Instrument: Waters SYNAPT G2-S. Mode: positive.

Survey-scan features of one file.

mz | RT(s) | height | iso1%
388.758 | 1102 | 2.3e2 | -
519.319 | 1103 | 2.5e2 | -
257.970 | 1103 | 3.1e2 | -
270.316 | 1103 | 2.6e2 | -
353.353 | 1103 | 2.5e2 | -
279.096 | 1103 | 3.0e2 | -
433.258 | 1103 | 3.1e2 | -
414.360 | 1103 | 2.3e2 | -
388.256 | 1103 | 4.6e2 | -
102.969 | 1103 | 2.7e2 | -
564.348 | 1104 | 3.6e2 | -
645.537 | 1104 | 2.9e2 | -
355.071 | 1104 | 2.9e2 | -
99.979 | 1104 | 2.5e2 | -
373.263 | 1104 | 3.5e2 | -
268.303 | 1104 | 3.4e2 | -
450.815 | 1104 | 3.9e2 | 84
521.273 | 1104 | 2.7e2 | -
463.218 | 1105 | 2.7e2 | -
332.227 | 1105 | 4.1e2 | -
294.222 | 1105 | 2.5e2 | -
369.288 | 1105 | 2.3e2 | -
452.319 | 1105 | 4.5e2 | -
588.377 | 1105 | 3.0e2 | -
544.304 | 1105 | 2.9e2 | -
485.202 | 1105 | 2.7e2 | -
374.757 | 1105 | 2.5e2 | -
481.322 | 1105 | 2.4e2 | -
564.341 | 1105 | 2.6e2 | -
333.332 | 1108 | 2.5e2 | -
240.987 | 1108 | 3.2e2 | -
355.072 | 1109 | 4.4e2 | 25
353.357 | 1109 | 2.4e2 | -
478.266 | 1109 | 4.4e2 | -
111.092 | 1109 | 4.3e2 | -
262.982 | 1109 | 3.0e2 | -
507.333 | 1110 | 2.7e2 | -
451.351 | 1110 | 3.6e2 | -
588.380 | 1110 | 2.8e2 | -
170.130 | 1110 | 4.6e2 | -
